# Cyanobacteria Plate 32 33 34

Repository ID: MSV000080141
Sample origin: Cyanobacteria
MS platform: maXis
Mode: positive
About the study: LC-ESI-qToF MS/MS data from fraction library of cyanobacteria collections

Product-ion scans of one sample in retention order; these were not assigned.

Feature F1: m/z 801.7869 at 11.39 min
mass	int
801.7874	1.000
800.0569	0.088
799.8088	0.109
799.5562	0.211
799.3097	0.170
799.0551	0.058
798.5281	0.068
798.2864	0.061
796.2934	0.104
796.0438	0.059
781.5284	0.075
767.5090	0.083
765.5123	0.069
765.2634	0.074
753.4962	0.065
723.4876	0.115
709.4695	0.145
695.4558	0.081
679.4630	0.058
665.4435	0.175
651.4307	0.175
607.4028	0.096
593.3855	0.102
563.3759	0.080
562.3663	0.081
549.3597	0.139
505.3333	0.071
504.3282	0.061
491.3186	0.140
447.2928	0.068
446.2819	0.071
433.2746	0.064
389.2507	0.091
375.2332	0.060
161.1184	0.073
117.0908	0.106

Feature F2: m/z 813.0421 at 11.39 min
mass	int
813.0447	1.000
811.3055	0.282
811.2405	0.180
810.8191	0.209
810.5668	0.175
810.3153	0.149
809.3011	0.134
807.0436	0.130
776.2575	0.138
767.5123	0.147
753.5007	0.220
723.4847	0.277
709.4685	0.281
665.4393	0.193
664.4366	0.128
637.4144	0.173
608.4003	0.151
607.4033	0.207
591.3865	0.146
579.3599	0.126
563.3755	0.208
554.8499	0.133
549.3641	0.163
548.3475	0.204
547.3534	0.142
526.3472	0.144
505.3376	0.192
497.3162	0.137
447.2901	0.142
389.2517	0.163
313.1988	0.127
219.1611	0.139
208.1353	0.141
187.1319	0.126
175.1300	0.146
173.1181	0.244

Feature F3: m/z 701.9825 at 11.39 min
mass	int
701.9827	0.932
699.7119	0.330
699.4669	0.293
697.9808	0.343
680.4650	0.293
679.4651	0.760
678.4432	0.368
665.4449	0.687
627.4206	0.405
622.4210	0.297
621.4172	0.520
607.3992	0.735
593.3866	0.312
577.3923	0.330
575.3718	0.288
564.3785	0.348
563.3766	1.000
549.3599	0.433
547.3511	0.312
518.3416	0.327
505.3337	0.617
491.3196	0.810
489.3192	0.557
482.3112	0.287
453.3003	0.407
448.2949	0.327
447.2896	0.743
433.2788	0.348
389.2529	0.645
233.1743	0.308
215.1445	0.287
186.1255	0.325
175.1329	0.378
173.1151	0.270
161.1147	0.532
117.0900	0.302

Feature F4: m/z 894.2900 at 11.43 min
mass	int
894.2890	0.492
892.6382	0.108
892.3067	0.112
891.6002	0.124
891.2986	0.083
875.3319	0.088
874.8297	0.086
840.5742	0.072
839.5699	0.104
793.5281	0.071
781.5305	0.092
737.5024	0.134
723.4871	0.090
709.4741	0.071
679.4577	0.094
666.4462	0.124
665.4437	0.148
621.4180	0.160
616.2602	0.104
615.2577	0.354
563.3741	0.193
549.3582	0.084
541.2449	0.084
540.2424	0.408
539.2410	1.000
505.3366	0.137
491.3258	0.072
447.2958	0.109
433.2797	0.093
389.2513	0.220
233.1736	0.120
175.1326	0.167
161.1200	0.074
157.1037	0.088
117.0912	0.236
115.0764	0.146

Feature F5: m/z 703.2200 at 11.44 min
mass	int
703.2230	1.000
697.9804	0.098
697.7258	0.102
680.4614	0.084
679.4554	0.174
666.4466	0.097
665.4438	0.153
657.4330	0.099
621.4142	0.292
607.3985	0.305
605.3942	0.075
593.3853	0.109
563.3774	0.244
549.3573	0.195
547.8654	0.085
547.3488	0.079
517.8456	0.087
505.3353	0.116
503.3119	0.075
491.3201	0.170
490.3118	0.081
489.3190	0.078
453.2921	0.086
448.2912	0.075
447.2902	0.208
395.2532	0.090
389.2503	0.118
376.2425	0.081
273.1903	0.114
244.1641	0.119
233.1743	0.120
215.1425	0.082
175.1359	0.087
157.1022	0.081
117.0896	0.103

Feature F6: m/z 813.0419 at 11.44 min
mass	int
813.0430	1.000
811.3018	0.335
810.8194	0.265
810.5624	0.163
810.3228	0.186
810.0660	0.157
781.5236	0.158
776.7681	0.135
776.2742	0.158
776.0316	0.146
767.5158	0.188
723.4814	0.218
709.4641	0.169
695.4530	0.169
651.4297	0.124
621.4078	0.240
607.3992	0.155
597.3851	0.120
593.3876	0.142
591.3770	0.134
563.3774	0.203
549.3589	0.185
535.3459	0.145
482.8139	0.132
477.3126	0.158
447.2904	0.224
417.2707	0.123
375.2353	0.199
175.1328	0.194
173.1170	0.156
161.1165	0.133
159.1024	0.141
157.1022	0.173
147.0984	0.123
117.0908	0.198
108.0868	0.121

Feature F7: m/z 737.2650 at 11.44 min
mass	int
737.2676	0.459
734.9993	0.349
734.5010	0.355
734.2431	0.448
734.0003	0.523
723.4865	0.658
709.4715	0.383
680.4691	0.382
679.4600	0.722
666.4521	0.347
665.4447	0.977
651.4310	0.511
621.4137	1.000
607.4012	0.604
593.3862	0.437
569.3713	0.414
563.3768	0.848
549.3614	0.805
517.3356	0.379
511.3315	0.418
506.3385	0.375
505.3339	0.692
504.3298	0.346
491.3177	0.477
453.2881	0.375
447.2911	0.959
433.2769	0.456
424.2707	0.418
389.2502	0.505
375.2363	0.340
266.1768	0.375
233.1720	0.473
186.1226	0.420
175.1334	0.491
157.1012	0.337
117.0918	0.593

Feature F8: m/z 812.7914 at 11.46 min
mass	int
812.7946	1.000
810.5663	0.119
810.3108	0.187
810.0599	0.185
807.2802	0.147
806.0786	0.116
795.5355	0.122
781.5196	0.122
776.7640	0.131
776.2652	0.151
767.5081	0.178
753.4985	0.121
737.4965	0.126
723.4885	0.160
709.4712	0.241
679.4576	0.160
678.4515	0.164
665.4424	0.158
621.4191	0.256
607.4058	0.188
591.3939	0.123
563.3760	0.230
549.3591	0.175
547.3488	0.134
535.3475	0.121
505.3385	0.179
489.3080	0.115
447.2915	0.155
433.2778	0.146
389.2475	0.219
219.1566	0.158
205.1434	0.185
179.1165	0.132
173.1160	0.166
117.0890	0.209
115.0758	0.144

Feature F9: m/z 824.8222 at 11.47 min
mass	int
823.2267	0.666
822.8955	0.571
820.8123	0.482
811.5391	0.515
767.5203	0.554
753.4939	0.571
709.4664	0.837
695.4509	0.604
679.4620	0.482
665.4437	0.594
651.4273	0.773
637.4073	0.439
621.4164	0.454
607.4052	0.752
593.3824	1.000
584.8818	0.487
555.3603	0.518
550.3616	0.589
549.3597	0.640
535.3430	0.434
505.3346	0.462
504.3218	0.521
497.8278	0.469
447.2926	0.469
446.2852	0.490
433.2764	0.566
291.2188	0.403
233.1718	0.883
219.1577	0.467
175.1322	0.441
173.1179	0.449
161.1182	0.707
159.1039	0.467
157.1025	0.600
143.1040	0.439
115.0751	0.658

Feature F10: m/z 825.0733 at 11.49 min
mass	int
825.0774	0.436
823.5578	0.759
823.2278	0.372
822.5520	0.395
821.3215	0.516
811.5333	0.776
781.5272	0.356
767.5117	0.428
724.4941	0.381
723.4857	0.609
709.4720	0.529
695.4562	0.348
665.4462	0.331
651.4283	0.640
607.3984	1.000
593.3854	0.461
579.3679	0.408
577.3706	0.356
563.3668	0.636
549.3636	0.412
491.3183	0.555
447.2907	0.383
433.2811	0.636
375.2353	0.469
277.2052	0.350
266.1808	0.333
233.1745	0.475
219.1574	0.520
205.1420	0.408
186.1221	0.343
179.1161	0.375
175.1327	0.323
161.1178	0.480
157.1190	0.337
117.0905	0.523
115.0741	0.352

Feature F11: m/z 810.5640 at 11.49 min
mass	int
808.5333	0.761
807.0445	0.705
797.5247	0.578
791.0303	0.675
776.2658	0.548
767.5027	0.981
765.7663	0.646
765.5199	0.716
765.2653	0.664
765.0184	0.754
738.5098	0.545
737.4951	0.612
723.4838	0.839
679.4514	0.649
665.4413	0.690
656.4295	0.698
649.4277	0.672
637.4195	0.597
623.3953	0.716
621.4216	0.832
608.4079	0.646
607.3998	0.702
593.3875	0.620
564.3758	0.657
549.3622	0.657
535.3418	0.702
519.3391	0.582
463.2816	0.571
433.2780	0.694
432.2702	0.716
417.2620	0.578
389.2444	0.836
172.1091	0.649
157.1026	0.672
117.0935	0.567
115.0749	1.000

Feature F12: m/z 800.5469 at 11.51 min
mass	int
800.5470	1.000
798.5310	0.109
796.5423	0.186
796.2869	0.126
795.3031	0.130
767.5171	0.206
753.4952	0.252
723.4815	0.161
710.4732	0.125
709.4710	0.231
695.4545	0.138
666.4475	0.144
665.4419	0.263
651.4291	0.276
621.4149	0.148
620.4018	0.124
608.4041	0.116
607.4006	0.305
593.3908	0.157
563.3725	0.149
562.3661	0.118
549.3608	0.270
535.3419	0.137
526.3380	0.142
511.3379	0.111
505.3326	0.114
491.3173	0.132
447.2889	0.140
433.2771	0.181
389.2507	0.134
219.1600	0.113
179.1149	0.115
175.1320	0.158
173.1168	0.110
161.1176	0.136
117.0925	0.109
